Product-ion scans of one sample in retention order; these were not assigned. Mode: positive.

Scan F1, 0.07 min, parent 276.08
261.139: I = 12.9
258.251: I = 100.0
248.058: I = 36.3
232.000: I = 5.6
220.198: I = 17.4
216.862: I = 10.0
204.000: I = 3.9
201.953: I = 12.3
174.971: I = 33.3
174.083: I = 6.1
94.865: I = 28.6

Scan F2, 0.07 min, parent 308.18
290.211: I = 3.7
280.230: I = 5.6
262.228: I = 2.2
252.063: I = 100.0
183.095: I = 2.0
132.836: I = 4.6

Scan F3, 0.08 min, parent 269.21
253.059: I = 55.1
250.950: I = 3.0
225.212: I = 8.8
213.149: I = 100.0
212.104: I = 20.2
173.911: I = 4.2
129.119: I = 12.9

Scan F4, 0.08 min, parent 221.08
205.039: I = 100.0
203.083: I = 19.4
193.080: I = 37.8
190.795: I = 2.4
179.046: I = 23.3
176.952: I = 4.3
175.173: I = 16.9
173.012: I = 8.4
165.005: I = 20.7
162.086: I = 4.6
161.020: I = 10.8
147.055: I = 8.5
108.962: I = 2.5
93.042: I = 2.4
72.886: I = 96.0
68.947: I = 3.2

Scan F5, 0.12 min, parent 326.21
307.852: I = 7.4
270.123: I = 100.0
269.118: I = 29.2
256.862: I = 2.0
213.042: I = 2.8

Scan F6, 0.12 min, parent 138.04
121.102: I = 39.1
120.039: I = 59.0
109.861: I = 100.0
96.925: I = 44.2
95.887: I = 49.0
94.872: I = 45.1
93.038: I = 29.9
83.943: I = 17.3

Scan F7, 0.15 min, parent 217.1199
202.048: I = 16.7
201.059: I = 5.9
200.091: I = 31.0
199.099: I = 17.5
190.091: I = 38.4
189.033: I = 32.3
188.144: I = 4.7
177.045: I = 38.7
176.092: I = 68.4
174.977: I = 100.0
174.011: I = 15.9
172.951: I = 5.7
162.171: I = 3.3
161.129: I = 17.5
159.004: I = 5.7
158.130: I = 13.0
157.162: I = 3.6
151.153: I = 6.2
149.946: I = 7.6
149.069: I = 4.5
148.018: I = 5.9
146.119: I = 4.7
139.128: I = 3.6
136.946: I = 8.9
135.147: I = 8.6
134.105: I = 6.4
124.137: I = 4.8
109.080: I = 5.0

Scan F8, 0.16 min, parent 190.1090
181.216: I = 4.3
175.129: I = 7.6
172.935: I = 49.3
172.028: I = 8.2
168.034: I = 3.0
164.129: I = 2.1
163.077: I = 95.4
162.043: I = 15.7
160.992: I = 11.0
149.985: I = 69.0
149.015: I = 100.0
147.917: I = 35.2
147.121: I = 16.9
145.914: I = 3.1
136.949: I = 5.9
135.953: I = 9.5
134.012: I = 8.4
132.055: I = 2.0
124.159: I = 10.3
122.894: I = 11.8
121.852: I = 4.5
121.114: I = 2.5
111.106: I = 8.4
109.851: I = 4.1
109.020: I = 4.8
108.035: I = 4.9
107.132: I = 5.8
82.972: I = 2.7

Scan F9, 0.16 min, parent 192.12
177.132: I = 14.9
175.049: I = 72.9
173.934: I = 18.3
171.076: I = 8.7
164.970: I = 53.9
164.012: I = 38.1
163.046: I = 9.6
152.087: I = 44.1
151.022: I = 100.0
150.080: I = 78.6
149.037: I = 46.0
148.042: I = 6.2
137.976: I = 6.6
137.003: I = 8.0
136.075: I = 15.7
134.026: I = 7.6
132.911: I = 8.0
124.977: I = 9.6
124.026: I = 8.7
123.153: I = 6.8
122.004: I = 6.8
111.999: I = 32.1
110.991: I = 5.2
109.965: I = 33.6
109.000: I = 15.5
108.009: I = 5.7
97.974: I = 8.0
59.901: I = 11.8

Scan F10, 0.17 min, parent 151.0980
133.968: I = 12.5
133.042: I = 3.4
129.833: I = 3.5
124.017: I = 34.3
123.000: I = 7.6
122.055: I = 2.9
110.912: I = 100.0
109.929: I = 44.2
108.905: I = 25.1
83.885: I = 23.9

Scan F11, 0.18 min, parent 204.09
185.963: I = 100.0
176.043: I = 6.5
167.974: I = 37.5
163.024: I = 4.8
161.986: I = 5.8
143.980: I = 4.5
137.981: I = 11.7
125.958: I = 62.7
83.962: I = 2.3

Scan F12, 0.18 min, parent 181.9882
164.888: I = 12.0
163.999: I = 52.2
163.058: I = 12.1
160.902: I = 2.1
154.001: I = 25.8
153.067: I = 10.1
149.996: I = 51.7
140.821: I = 100.0
139.977: I = 59.4
139.006: I = 13.3
137.923: I = 15.5
137.000: I = 4.9
136.015: I = 16.4
135.009: I = 3.1
125.916: I = 5.8
124.985: I = 3.5
124.000: I = 2.3
123.027: I = 7.0
121.926: I = 11.6
120.950: I = 3.5
114.046: I = 3.9
112.035: I = 5.4
110.915: I = 2.5
110.087: I = 4.7
107.954: I = 3.6
95.935: I = 4.4

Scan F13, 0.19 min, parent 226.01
214.174: I = 3.5
211.162: I = 3.4
209.040: I = 10.7
208.049: I = 100.0
207.078: I = 20.0
199.056: I = 6.0
197.976: I = 24.9
197.069: I = 12.7
196.010: I = 4.5
194.097: I = 9.9
190.073: I = 6.8
184.976: I = 75.0
184.132: I = 12.4
183.077: I = 11.6
182.105: I = 7.5
181.091: I = 4.6
180.069: I = 20.6
178.966: I = 7.5
169.864: I = 4.4
166.960: I = 7.5
166.139: I = 18.6
165.026: I = 3.9
154.001: I = 8.9
151.950: I = 6.4
151.035: I = 4.0
139.960: I = 4.5
121.894: I = 4.1
111.893: I = 3.4

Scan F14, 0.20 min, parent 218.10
201.067: I = 2.3
200.034: I = 39.7
199.114: I = 2.0
190.016: I = 14.9
185.998: I = 53.7
176.816: I = 25.0
175.986: I = 9.8
175.021: I = 2.9
173.982: I = 3.0
173.036: I = 2.0
171.974: I = 4.6
167.948: I = 100.0
159.085: I = 3.5
158.087: I = 2.4
140.081: I = 2.1
137.921: I = 14.9
125.940: I = 24.0

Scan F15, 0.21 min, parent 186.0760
169.050: I = 2.9
167.919: I = 100.0
157.966: I = 3.9
155.982: I = 2.2
154.015: I = 3.0
144.814: I = 3.5
144.013: I = 33.2
141.939: I = 11.5
139.956: I = 7.3
137.899: I = 9.2
126.917: I = 5.6
125.960: I = 28.0
113.906: I = 2.9
97.994: I = 2.5
59.887: I = 2.3

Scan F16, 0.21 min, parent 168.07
151.001: I = 3.1
149.968: I = 38.0
139.904: I = 9.1
137.926: I = 7.4
126.896: I = 3.2
125.933: I = 100.0
123.890: I = 7.1
122.087: I = 2.6
107.922: I = 2.7
98.059: I = 4.1

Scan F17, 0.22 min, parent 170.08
152.903: I = 6.4
152.022: I = 100.0
148.935: I = 3.9
142.019: I = 9.1
139.983: I = 2.7
138.067: I = 4.1
128.865: I = 5.0
127.950: I = 90.2
127.072: I = 2.6
126.004: I = 3.1
125.135: I = 2.1
123.940: I = 5.2
113.968: I = 2.3
110.930: I = 15.1
109.868: I = 23.5

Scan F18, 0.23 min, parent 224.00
223.999: I = 39.2
206.961: I = 10.3
206.058: I = 88.3
205.070: I = 54.3
200.780: I = 6.2
196.021: I = 29.6
194.995: I = 14.8
193.047: I = 5.6
191.956: I = 10.6
187.091: I = 5.6
182.902: I = 100.0
182.031: I = 22.5
180.985: I = 13.3
179.970: I = 8.4
178.949: I = 7.8
178.056: I = 27.0
177.037: I = 20.0
168.153: I = 4.9
167.112: I = 7.3
165.011: I = 14.1
163.991: I = 9.4
163.146: I = 11.8
159.094: I = 4.7
152.056: I = 5.5
149.999: I = 4.7
149.083: I = 5.0
124.048: I = 5.4
111.926: I = 4.7

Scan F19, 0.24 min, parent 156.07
138.894: I = 5.6
137.977: I = 69.6
127.944: I = 14.6
125.962: I = 3.0
114.939: I = 6.2
113.922: I = 100.0
112.984: I = 2.1
110.984: I = 3.9
109.947: I = 21.0
100.087: I = 2.2
97.060: I = 4.6
95.916: I = 9.6

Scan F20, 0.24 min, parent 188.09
173.173: I = 3.5
171.112: I = 5.9
169.989: I = 100.0
160.898: I = 3.4
159.975: I = 12.8
158.089: I = 2.5
155.888: I = 9.9
151.892: I = 3.9
146.891: I = 11.7
145.971: I = 24.3
143.934: I = 8.5
143.109: I = 3.0
141.974: I = 22.2
128.956: I = 6.4
127.963: I = 15.8
125.967: I = 47.3
113.976: I = 2.5
110.949: I = 5.0
110.059: I = 4.5
98.968: I = 2.2
59.904: I = 4.5

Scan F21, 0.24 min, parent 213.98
198.108: I = 5.3
197.146: I = 19.0
195.981: I = 95.2
195.094: I = 24.0
186.049: I = 38.8
185.124: I = 11.2
184.118: I = 8.2
181.960: I = 15.5
177.980: I = 6.2
177.117: I = 6.9
172.881: I = 100.0
172.054: I = 29.1
171.032: I = 9.9
169.049: I = 6.0
168.041: I = 20.0
157.962: I = 25.4
157.076: I = 5.3
155.070: I = 10.3
154.160: I = 16.1
151.982: I = 6.0
142.053: I = 8.7
138.079: I = 6.5
127.934: I = 44.4
126.011: I = 5.9
124.093: I = 4.8
111.998: I = 5.0
111.127: I = 4.8
94.895: I = 5.5

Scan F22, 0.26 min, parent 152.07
134.926: I = 13.0
133.945: I = 22.4
125.042: I = 2.7
123.925: I = 20.5
112.084: I = 2.4
110.935: I = 19.6
109.932: I = 100.0
108.921: I = 3.7
106.991: I = 2.6
95.920: I = 4.3
82.876: I = 36.5

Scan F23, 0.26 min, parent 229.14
212.151: I = 7.3
210.979: I = 100.0
202.114: I = 4.8
201.015: I = 18.7
198.851: I = 3.4
197.058: I = 3.6
192.935: I = 7.9
187.890: I = 33.3
186.983: I = 14.4
186.119: I = 2.2
185.074: I = 2.3
183.001: I = 12.5
173.005: I = 9.6
169.970: I = 12.1
169.123: I = 9.9
159.194: I = 3.5
157.044: I = 2.5
155.046: I = 2.2
152.806: I = 3.1
146.856: I = 21.6
141.012: I = 2.3
129.033: I = 11.2
126.063: I = 2.8
112.907: I = 2.3

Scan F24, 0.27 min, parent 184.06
166.879: I = 9.5
166.028: I = 52.2
156.005: I = 13.0
153.986: I = 2.8
151.968: I = 13.6
142.867: I = 18.7
141.939: I = 100.0
139.898: I = 7.2
138.023: I = 15.0
126.027: I = 2.9
124.943: I = 13.6
123.991: I = 22.3
113.975: I = 5.1
98.123: I = 3.3
95.870: I = 2.4

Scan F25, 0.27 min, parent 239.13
239.132: I = 10.4
224.134: I = 3.5
222.028: I = 5.2
220.958: I = 100.0
212.013: I = 2.6
211.039: I = 11.6
206.898: I = 9.2
203.150: I = 12.0
197.824: I = 14.6
196.965: I = 18.6
195.059: I = 6.9
194.098: I = 7.1
192.975: I = 17.4
182.873: I = 5.1
180.041: I = 3.3
178.970: I = 16.5
176.922: I = 3.6
169.015: I = 3.7
167.117: I = 4.8
165.169: I = 2.3
161.098: I = 5.2
154.965: I = 2.4
151.088: I = 3.1
149.096: I = 3.0
138.923: I = 4.5
133.068: I = 3.8
122.901: I = 2.5
111.079: I = 2.4

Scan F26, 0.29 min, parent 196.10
179.068: I = 16.3
178.053: I = 100.0
174.970: I = 4.9
168.004: I = 27.4
165.070: I = 2.7
164.083: I = 18.4
160.992: I = 12.5
154.853: I = 59.4
153.982: I = 92.2
153.079: I = 4.4
151.964: I = 12.8
151.120: I = 3.4
150.075: I = 23.1
140.103: I = 8.9
139.173: I = 2.7
138.085: I = 3.9
137.023: I = 12.0
135.951: I = 23.9
133.123: I = 2.6
128.003: I = 4.0
124.132: I = 4.7
122.991: I = 3.7
112.051: I = 4.3
109.991: I = 7.7
107.115: I = 2.5
98.062: I = 2.9
84.947: I = 3.3
83.955: I = 2.7

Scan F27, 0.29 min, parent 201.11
184.129: I = 8.2
182.942: I = 100.0
179.943: I = 2.9
173.022: I = 20.7
169.011: I = 12.6
165.118: I = 5.8
159.938: I = 43.4
158.975: I = 24.1
158.042: I = 8.6
157.042: I = 5.2
155.951: I = 3.4
154.942: I = 15.8
145.025: I = 4.7
141.856: I = 2.8
141.013: I = 9.6
139.023: I = 3.1
128.889: I = 36.3
127.080: I = 3.7
123.093: I = 2.1
113.969: I = 2.8
110.908: I = 11.0

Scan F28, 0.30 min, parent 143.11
125.961: I = 3.2
124.913: I = 100.0
114.970: I = 6.4
110.903: I = 14.7
106.918: I = 3.7
101.858: I = 8.4
100.944: I = 5.1
98.885: I = 5.4
97.911: I = 2.0
96.947: I = 24.5
84.939: I = 2.4
82.906: I = 7.9
70.911: I = 3.6
69.060: I = 2.9

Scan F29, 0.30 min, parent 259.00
244.206: I = 3.0
242.188: I = 4.1
241.039: I = 48.4
240.132: I = 22.0
235.735: I = 3.3
230.985: I = 23.9
230.031: I = 6.4
228.905: I = 17.8
227.023: I = 6.3
226.212: I = 4.0
223.093: I = 3.3
217.915: I = 100.0
216.964: I = 26.4
216.119: I = 8.8
215.137: I = 6.3
214.025: I = 6.9
213.079: I = 19.9
212.059: I = 7.3
201.031: I = 6.1
200.074: I = 4.6
199.073: I = 10.2
197.992: I = 3.8
197.233: I = 4.1
195.216: I = 3.0
185.045: I = 5.4
169.056: I = 3.8
168.086: I = 2.9
164.083: I = 3.0

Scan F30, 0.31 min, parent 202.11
187.029: I = 8.9
184.975: I = 10.2
183.987: I = 100.0
175.028: I = 3.4
174.169: I = 20.0
170.071: I = 34.7
166.000: I = 3.0
160.854: I = 26.7
159.943: I = 32.4
159.016: I = 5.9
157.920: I = 8.9
155.886: I = 13.1
151.932: I = 4.0
145.956: I = 4.1
145.110: I = 4.9
143.053: I = 7.7
141.913: I = 30.6
140.008: I = 4.5
129.990: I = 6.0
127.990: I = 5.7
126.001: I = 25.5
124.876: I = 5.0
122.023: I = 3.1
113.987: I = 6.6
113.008: I = 4.0
111.954: I = 4.6
83.933: I = 8.1
59.951: I = 3.5

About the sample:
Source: Ircinia campana
Mass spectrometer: 7T LTQ FT Ultra, Thermo Fisher Scientific
Study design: Dissolved organic matter in reef seawater was profiled to test how sponge metabolism changes its composition. Seawater entering (inhalant) and exiting (exhalent) two Caribbean sponge species was compared with off reef seawater.
Material: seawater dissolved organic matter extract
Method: reverse phase LC, positive ESI, FT-ICR
Treatment: exhalent seawater
Setting: near-shore hard bottom reef
Title: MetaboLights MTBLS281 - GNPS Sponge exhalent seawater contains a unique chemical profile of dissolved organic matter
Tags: Coral reef sea water
Repository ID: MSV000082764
